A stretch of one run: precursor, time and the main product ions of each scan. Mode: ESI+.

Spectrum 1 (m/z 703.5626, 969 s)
685.557 (10), 684.486 (10), 186.025 (6), 185.009 (23), 184.018 (100)

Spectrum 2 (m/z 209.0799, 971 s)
190.996 (77), 167.018 (48), 149.006 (100)

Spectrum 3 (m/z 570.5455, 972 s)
553.493 (10), 514.664 (4), 496.521 (14), 371.328 (5), 328.353 (17), 272.264 (100), 271.262 (9), 225.205 (47), 207.171 (4), 158.125 (4), 151.182 (3), 149.195 (6), 137.121 (5), 135.139 (9)

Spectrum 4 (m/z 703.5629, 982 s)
685.615 (12), 684.651 (5), 186.055 (11), 185.022 (27), 184.015 (100)

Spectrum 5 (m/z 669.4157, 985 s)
660.901 (8), 652.519 (21), 651.642 (11), 650.996 (7), 625.537 (5), 615.072 (6), 613.118 (9), 611.380 (100), 609.339 (12), 599.872 (18), 412.179 (8), 381.299 (7), 370.382 (7), 300.182 (8)

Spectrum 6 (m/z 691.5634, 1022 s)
186.077 (12), 185.077 (27), 184.073 (100), 125.000 (4)

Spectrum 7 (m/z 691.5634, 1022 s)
673.570 (12), 672.603 (4), 186.018 (10), 185.010 (27), 184.038 (100)

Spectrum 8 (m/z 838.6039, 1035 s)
780.615 (100), 779.679 (10), 778.678 (11), 733.231 (2), 653.639 (54), 627.688 (2), 584.342 (2), 502.456 (5), 184.026 (2)

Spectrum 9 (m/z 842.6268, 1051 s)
824.749 (5), 805.550 (33), 804.549 (100), 784.681 (32), 783.695 (10), 782.848 (14), 771.503 (6), 757.594 (18), 756.722 (6), 680.703 (6), 659.452 (5), 604.729 (6), 603.731 (5), 502.435 (5)

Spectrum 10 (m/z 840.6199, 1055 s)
822.807 (4), 812.151 (4), 811.245 (5), 805.751 (15), 804.636 (16), 782.631 (100), 781.510 (38), 780.728 (16), 780.008 (4), 657.411 (15), 655.565 (47), 654.774 (10), 653.747 (10), 502.394 (12)

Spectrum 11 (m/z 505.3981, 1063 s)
497.485 (38), 496.820 (100), 489.038 (10), 488.373 (33), 487.473 (37), 486.535 (8), 447.121 (11), 446.159 (13), 445.194 (10), 392.659 (7), 370.730 (7), 313.311 (7), 268.260 (6), 266.177 (10)

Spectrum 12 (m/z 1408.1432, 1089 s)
888.676 (19), 887.717 (70), 886.759 (52), 718.670 (4), 717.649 (3), 705.596 (21), 704.637 (100), 703.745 (83), 686.649 (3), 685.690 (3)

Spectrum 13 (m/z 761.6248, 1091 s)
744.658 (38), 743.577 (100), 703.535 (65), 702.554 (34), 633.824 (23), 622.169 (15), 620.625 (15), 599.510 (20), 593.283 (26), 578.506 (49), 523.252 (72), 506.111 (17), 505.202 (30), 184.009 (61)

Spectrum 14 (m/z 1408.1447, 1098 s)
888.610 (23), 887.629 (78), 886.620 (51), 718.568 (3), 717.515 (4), 705.523 (21), 704.543 (100), 703.581 (81), 686.583 (3), 685.606 (2)

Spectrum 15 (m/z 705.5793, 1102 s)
186.077 (11), 185.077 (27), 184.073 (100), 125.000 (3)

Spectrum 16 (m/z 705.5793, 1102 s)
687.632 (11), 686.635 (6), 186.050 (9), 185.024 (27), 184.035 (100)

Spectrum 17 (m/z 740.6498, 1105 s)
722.693 (20), 710.798 (10), 599.555 (3), 186.086 (9), 185.036 (26), 184.078 (100)

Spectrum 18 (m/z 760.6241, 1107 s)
760.631 (4), 701.555 (48), 577.562 (100), 555.581 (2), 537.570 (2), 186.077 (6), 185.077 (17), 184.073 (77), 146.982 (10), 125.000 (2)

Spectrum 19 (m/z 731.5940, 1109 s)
186.077 (10), 185.077 (25), 184.073 (100), 125.000 (2)

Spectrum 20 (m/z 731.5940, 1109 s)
713.604 (19), 186.033 (11), 185.050 (30), 184.060 (100)

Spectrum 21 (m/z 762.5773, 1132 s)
187.086 (11), 186.075 (52), 185.078 (43), 184.091 (100)

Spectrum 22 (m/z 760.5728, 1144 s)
186.115 (10), 185.041 (28), 184.055 (100)

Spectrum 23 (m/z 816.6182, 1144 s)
799.723 (13), 758.594 (100), 757.522 (16), 756.328 (8), 675.577 (98), 674.781 (57), 664.377 (10), 631.530 (62), 526.348 (14), 505.330 (17), 504.436 (43), 503.354 (12), 502.286 (15), 184.063 (95)

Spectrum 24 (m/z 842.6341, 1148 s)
704.892 (7), 669.537 (9), 659.500 (48), 637.531 (6), 591.479 (6), 530.873 (6), 423.740 (6), 306.316 (6), 184.073 (100), 146.981 (19)

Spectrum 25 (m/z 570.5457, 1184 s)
553.477 (15), 496.524 (12), 371.246 (7), 328.344 (17), 272.305 (100), 271.332 (6), 254.274 (23), 225.160 (46), 207.208 (5), 151.191 (4), 149.105 (7), 137.046 (5), 135.043 (9), 123.120 (5)

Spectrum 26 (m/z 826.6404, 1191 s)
808.586 (20), 796.579 (12), 768.615 (100), 767.467 (90), 766.703 (27), 764.637 (12), 703.543 (8), 643.534 (10), 641.594 (21), 536.417 (8), 464.430 (12), 462.417 (17), 307.249 (18), 184.056 (13)

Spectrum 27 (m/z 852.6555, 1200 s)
834.851 (10), 833.794 (8), 832.705 (11), 822.675 (7), 796.478 (6), 794.668 (100), 793.539 (47), 792.570 (7), 735.651 (7), 669.642 (8), 627.712 (6), 579.437 (6), 490.413 (19), 464.326 (8)

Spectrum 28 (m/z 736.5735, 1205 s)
186.077 (10), 185.076 (25), 184.073 (100), 125.000 (3)

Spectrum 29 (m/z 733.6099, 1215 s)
186.077 (11), 185.077 (24), 184.073 (100), 124.999 (2)

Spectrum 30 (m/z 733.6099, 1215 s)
715.604 (19), 186.051 (11), 185.040 (28), 184.061 (100)

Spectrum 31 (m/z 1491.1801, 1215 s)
943.657 (100), 774.660 (10), 760.617 (79), 745.675 (3), 731.624 (54), 713.608 (2)

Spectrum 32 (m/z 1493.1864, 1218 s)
1433.990 (3), 945.664 (77), 944.670 (100), 943.714 (49), 776.558 (6), 775.685 (8), 774.572 (5), 762.611 (44), 761.589 (82), 760.609 (48), 746.631 (5), 733.621 (26), 732.645 (55), 731.594 (40)

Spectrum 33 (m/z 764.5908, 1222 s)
187.081 (9), 186.077 (43), 185.077 (41), 184.073 (100), 124.999 (4)

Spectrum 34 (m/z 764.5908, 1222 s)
188.059 (2), 187.002 (13), 186.025 (55), 185.032 (56), 184.051 (100)

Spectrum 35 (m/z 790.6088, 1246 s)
187.081 (9), 186.077 (41), 185.077 (40), 184.073 (100), 125.000 (3)

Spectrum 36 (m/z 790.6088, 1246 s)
187.062 (8), 186.055 (44), 185.032 (43), 184.058 (100)

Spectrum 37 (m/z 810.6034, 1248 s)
792.616 (3), 751.541 (50), 750.547 (100), 749.702 (11), 627.554 (9), 626.556 (14), 625.573 (3), 184.038 (32)

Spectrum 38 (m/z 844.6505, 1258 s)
786.688 (100), 785.576 (59), 784.661 (2), 661.697 (4), 659.521 (7), 550.311 (4), 534.462 (2), 184.118 (14)

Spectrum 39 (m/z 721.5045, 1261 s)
280.301 (2), 187.081 (2), 186.077 (15), 185.077 (25), 184.073 (100), 125.000 (2)

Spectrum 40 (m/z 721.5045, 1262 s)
663.326 (2), 598.628 (3), 597.557 (14), 596.548 (8), 580.626 (2), 575.523 (4), 480.344 (4), 479.341 (4), 186.121 (11), 185.042 (23), 184.032 (100)

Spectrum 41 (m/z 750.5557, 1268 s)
732.692 (10), 707.579 (25), 706.463 (5), 626.556 (72), 625.578 (96), 609.545 (8), 608.560 (7), 603.621 (9), 390.238 (36), 387.335 (7), 364.258 (15), 361.345 (9), 185.039 (19), 184.038 (100)

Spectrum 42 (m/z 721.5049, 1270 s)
186.077 (16), 185.077 (26), 184.073 (100), 124.999 (3)

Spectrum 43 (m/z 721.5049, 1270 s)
703.835 (2), 597.427 (6), 596.666 (3), 480.402 (5), 479.359 (5), 186.075 (26), 185.057 (34), 184.028 (100)

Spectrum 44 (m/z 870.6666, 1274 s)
735.914 (4), 636.170 (3), 609.885 (4), 564.167 (4), 539.307 (3), 501.430 (3), 403.356 (3), 396.824 (3), 309.278 (17), 307.263 (8), 237.102 (3), 205.182 (4), 184.073 (100)

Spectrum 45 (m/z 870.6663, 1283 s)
835.468 (7), 561.773 (6), 500.715 (6), 490.366 (7), 309.278 (100), 308.005 (10), 307.263 (63), 264.191 (5), 246.183 (5), 184.073 (96), 146.983 (10), 144.015 (6)

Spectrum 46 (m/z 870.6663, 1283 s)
853.810 (3), 852.911 (3), 834.874 (4), 812.712 (100), 811.696 (41), 810.535 (3), 751.420 (4), 687.703 (8), 685.693 (4), 528.526 (2), 490.471 (7), 309.282 (21), 308.007 (3), 307.270 (16)

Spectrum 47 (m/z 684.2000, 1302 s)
429.088 (21), 400.984 (14), 359.028 (33), 355.070 (44), 341.017 (100), 285.009 (10), 281.051 (18), 266.999 (13), 239.095 (6), 225.043 (14), 221.084 (39), 207.032 (15), 149.045 (17), 147.065 (15)

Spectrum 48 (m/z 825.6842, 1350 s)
807.673 (19), 795.647 (4), 766.570 (13), 765.590 (9), 184.954 (4), 183.987 (100)

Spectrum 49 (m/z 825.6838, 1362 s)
807.646 (22), 766.587 (13), 765.591 (5), 642.658 (2), 184.039 (100)

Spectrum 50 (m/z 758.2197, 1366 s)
429.088 (13), 415.036 (45), 359.028 (24), 355.069 (36), 341.017 (76), 326.965 (14), 299.061 (32), 281.051 (100), 225.042 (15), 221.084 (43), 207.032 (16), 184.073 (68), 149.045 (35), 147.065 (30)

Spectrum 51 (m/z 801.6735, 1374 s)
783.692 (8), 782.651 (10), 198.071 (3), 186.029 (2), 185.012 (14), 184.076 (100)

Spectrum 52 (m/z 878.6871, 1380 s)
592.471 (3), 591.482 (4), 186.046 (6), 184.984 (19), 184.001 (100)

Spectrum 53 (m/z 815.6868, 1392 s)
797.699 (28), 186.031 (8), 185.052 (28), 184.051 (100)

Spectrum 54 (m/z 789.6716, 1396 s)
771.678 (16), 770.654 (11), 186.033 (5), 184.996 (19), 184.054 (100)

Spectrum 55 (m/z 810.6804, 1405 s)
751.580 (47), 750.576 (25), 627.586 (100), 626.582 (58), 605.607 (3), 278.284 (4), 264.268 (10), 262.252 (2), 185.077 (4), 184.073 (99), 146.981 (18), 124.999 (3)

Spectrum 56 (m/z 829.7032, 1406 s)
829.711 (7), 811.696 (28), 810.820 (2), 786.577 (4), 186.051 (8), 185.046 (25), 184.027 (100)

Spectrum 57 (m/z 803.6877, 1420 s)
785.742 (10), 784.753 (18), 186.025 (3), 185.036 (18), 184.077 (100)

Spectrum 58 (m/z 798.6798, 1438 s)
747.509 (3), 739.553 (3), 278.282 (3), 264.268 (27), 252.268 (2), 185.076 (9), 184.073 (100), 104.107 (2)

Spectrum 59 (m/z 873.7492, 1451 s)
873.739 (77), 856.748 (45), 855.825 (100), 839.858 (17), 838.729 (29), 837.730 (67), 815.671 (39), 814.697 (25), 690.559 (37), 635.485 (63), 634.695 (21), 599.478 (18), 310.342 (29), 309.374 (42)

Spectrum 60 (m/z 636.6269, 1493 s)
619.597 (8), 618.646 (100), 581.237 (14)

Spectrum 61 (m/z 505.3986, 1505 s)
497.040 (100), 488.379 (46), 487.219 (85), 469.377 (10), 447.172 (27), 445.394 (29), 431.334 (10), 417.193 (11), 377.673 (10), 329.291 (16), 283.121 (10), 282.175 (10), 281.061 (20), 252.910 (32)

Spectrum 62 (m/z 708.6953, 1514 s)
708.697 (49), 691.618 (15), 690.623 (33), 673.773 (4), 672.875 (4), 663.579 (8), 652.082 (5), 650.639 (100), 648.587 (5), 632.744 (56), 610.601 (3), 519.482 (2), 411.465 (3), 227.257 (4)

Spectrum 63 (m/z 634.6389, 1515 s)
616.647 (100), 615.721 (41), 614.845 (3), 604.659 (14), 603.684 (6), 369.396 (5), 368.369 (3), 284.270 (2), 283.253 (6), 282.293 (6), 266.258 (17), 265.274 (45), 264.270 (38)

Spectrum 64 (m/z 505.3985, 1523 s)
497.406 (44), 496.777 (76), 488.534 (29), 487.467 (100), 486.833 (65), 469.350 (20), 464.207 (20), 447.428 (33), 445.273 (44), 423.089 (18), 329.333 (21), 281.205 (21), 268.991 (19), 253.044 (49)

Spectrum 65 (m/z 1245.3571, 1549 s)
1227.962 (58), 1226.913 (100), 1213.933 (8), 1211.940 (9), 1206.847 (11), 1194.102 (12), 1190.133 (11), 1187.427 (15), 1186.143 (13), 1184.965 (34), 1133.665 (13), 1078.779 (14), 1035.724 (8), 387.434 (16)

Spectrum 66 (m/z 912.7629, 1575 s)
895.661 (64), 877.792 (4), 615.447 (3), 613.457 (5), 601.478 (100), 599.556 (4)

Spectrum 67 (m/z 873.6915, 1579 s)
873.701 (100), 621.489 (5), 620.496 (1), 619.496 (20), 597.472 (1), 596.454 (1), 595.472 (23), 594.407 (2), 593.487 (23), 591.512 (1), 573.498 (2), 571.459 (1)

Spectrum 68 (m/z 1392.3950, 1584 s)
1374.860 (95), 1373.888 (100), 1372.037 (32), 1351.853 (29), 1333.921 (37), 1331.981 (76), 1323.192 (23), 1249.862 (27), 1218.104 (28), 1113.704 (27), 1091.021 (40), 924.009 (22), 843.537 (34), 446.171 (31)

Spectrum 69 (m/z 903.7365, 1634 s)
903.733 (100), 886.814 (1), 885.784 (3), 625.512 (1), 624.422 (3), 623.490 (40), 622.511 (2), 621.558 (26), 604.561 (1), 603.537 (1), 602.546 (1), 601.543 (3), 599.544 (2)

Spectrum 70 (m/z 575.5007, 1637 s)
575.496 (100), 501.485 (11), 339.283 (12), 319.245 (48), 313.264 (25), 265.223 (6), 263.173 (38), 245.206 (13), 239.203 (18), 237.203 (7), 175.119 (7), 163.135 (6), 149.100 (6), 135.068 (6)

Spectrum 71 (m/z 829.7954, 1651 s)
713.538 (3), 570.546 (100), 524.368 (3), 523.471 (41), 511.682 (3), 432.144 (3), 359.333 (3), 272.295 (8), 260.125 (4), 240.027 (3), 225.221 (7), 135.116 (3), 109.101 (3), 95.085 (6)

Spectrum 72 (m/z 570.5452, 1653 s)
496.495 (9), 328.334 (15), 299.214 (21), 272.265 (100), 271.263 (9), 254.259 (22), 225.177 (49), 207.251 (5), 151.153 (4), 149.106 (6), 137.167 (5), 135.062 (10), 123.122 (6), 121.104 (4)

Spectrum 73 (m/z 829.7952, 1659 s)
570.547 (100), 523.471 (47), 299.258 (3), 272.296 (8), 254.286 (2), 225.221 (11), 137.132 (2), 135.117 (2), 123.117 (3), 121.101 (2), 109.101 (5), 95.085 (7)

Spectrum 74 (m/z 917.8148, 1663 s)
900.736 (23), 899.884 (38), 661.609 (28), 649.526 (17), 647.529 (100), 645.685 (16), 637.578 (40), 635.533 (66), 625.640 (13), 621.628 (16), 613.596 (85), 611.526 (17), 310.326 (25), 309.317 (14)

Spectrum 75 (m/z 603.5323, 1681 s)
603.527 (100), 547.571 (2), 529.503 (11), 339.265 (17), 323.324 (1), 321.259 (13), 265.851 (2), 265.232 (61), 247.245 (15), 165.141 (2), 163.149 (3), 151.145 (3), 149.114 (4), 135.089 (6)

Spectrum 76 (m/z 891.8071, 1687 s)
874.845 (19), 604.542 (53), 603.545 (27), 592.555 (100), 591.558 (55)

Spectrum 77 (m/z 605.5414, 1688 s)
530.490 (24), 341.310 (9), 340.300 (20), 339.287 (18), 322.289 (16), 321.272 (17), 320.272 (10), 267.247 (17), 266.262 (66), 265.297 (100), 248.222 (15), 247.245 (24), 149.146 (10), 135.138 (11)

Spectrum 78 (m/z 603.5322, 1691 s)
603.528 (100), 547.445 (3), 529.470 (9), 341.297 (5), 339.272 (21), 321.243 (9), 319.234 (12), 265.212 (50), 263.164 (7), 247.198 (11), 245.268 (3), 163.106 (3), 149.084 (5), 135.058 (5)

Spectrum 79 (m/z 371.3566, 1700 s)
288.261 (52), 274.237 (43), 260.273 (68), 259.252 (32), 258.224 (64), 244.217 (100), 243.199 (51), 234.228 (31), 216.189 (44), 204.194 (38), 190.176 (30), 162.115 (31), 161.138 (34), 147.115 (31)

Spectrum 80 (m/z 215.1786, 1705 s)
187.164 (86), 173.136 (46), 159.137 (100), 145.091 (48), 135.178 (17), 133.073 (79), 131.151 (10), 121.126 (27), 119.078 (45), 109.146 (6), 107.119 (18), 105.095 (31), 95.113 (11)

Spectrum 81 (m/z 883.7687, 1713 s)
883.764 (100), 628.494 (4), 627.517 (31), 605.528 (4), 602.504 (3), 601.510 (26), 600.528 (4), 599.506 (31), 579.523 (3), 577.514 (3)

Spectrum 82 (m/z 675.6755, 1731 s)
657.684 (3), 371.298 (3), 370.404 (5), 369.323 (7), 307.200 (42), 306.214 (100), 305.244 (75)

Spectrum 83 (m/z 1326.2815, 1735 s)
1309.107 (15), 1308.195 (25), 1296.164 (100), 1285.099 (14), 1284.347 (17), 1276.797 (17), 1271.308 (14), 1268.373 (32), 1267.121 (33), 1263.093 (20), 1197.488 (21), 693.541 (15), 675.643 (21), 674.984 (38)

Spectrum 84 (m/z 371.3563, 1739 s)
288.250 (49), 274.236 (42), 260.223 (60), 259.228 (35), 258.215 (59), 244.198 (100), 243.256 (40), 234.212 (34), 230.187 (35), 216.167 (37), 204.184 (37), 190.151 (32), 161.134 (34), 147.164 (36)

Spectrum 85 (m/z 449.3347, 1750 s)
318.215 (13), 307.056 (62), 306.056 (22), 293.005 (25), 289.046 (100), 288.044 (29), 250.996 (37), 249.992 (24), 235.785 (13), 232.983 (48), 231.983 (28), 150.027 (37), 149.023 (41), 130.152 (15)

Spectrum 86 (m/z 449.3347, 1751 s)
432.349 (20), 431.335 (68), 394.019 (16), 393.036 (40), 391.183 (29), 390.107 (19), 389.216 (28), 308.260 (19), 293.109 (19), 291.141 (89), 290.174 (100), 289.241 (28), 142.112 (47), 141.101 (78)

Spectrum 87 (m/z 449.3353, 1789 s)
449.342 (100), 431.523 (35), 393.066 (16), 391.175 (19), 389.206 (18), 364.904 (7), 309.277 (14), 308.333 (12), 292.745 (16), 291.222 (37), 290.219 (33), 289.228 (21), 141.115 (31), 99.138 (11)

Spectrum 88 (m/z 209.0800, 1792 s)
190.986 (78), 167.038 (47), 149.007 (100)

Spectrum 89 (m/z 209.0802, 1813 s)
190.971 (77), 167.007 (49), 148.976 (100)

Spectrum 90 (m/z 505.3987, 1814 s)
497.596 (28), 496.864 (63), 488.256 (57), 487.360 (100), 486.425 (33), 469.006 (23), 463.178 (22), 447.142 (100), 445.249 (89), 444.293 (31), 423.049 (33), 389.035 (49), 387.006 (30), 329.314 (21)

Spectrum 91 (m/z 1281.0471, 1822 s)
1264.071 (13), 1263.299 (30), 1222.823 (13), 1221.287 (20), 1096.985 (23), 1084.867 (14), 1070.729 (15), 1069.774 (12), 1068.802 (17), 1029.696 (29), 1028.769 (100), 1027.818 (64), 1026.705 (41), 1025.723 (14)

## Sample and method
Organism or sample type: Homo sapiens
MS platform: LTQ Velos ETD
Material: blood plasma
Method: LC-MS/MS lipidomics positive mode
Clinical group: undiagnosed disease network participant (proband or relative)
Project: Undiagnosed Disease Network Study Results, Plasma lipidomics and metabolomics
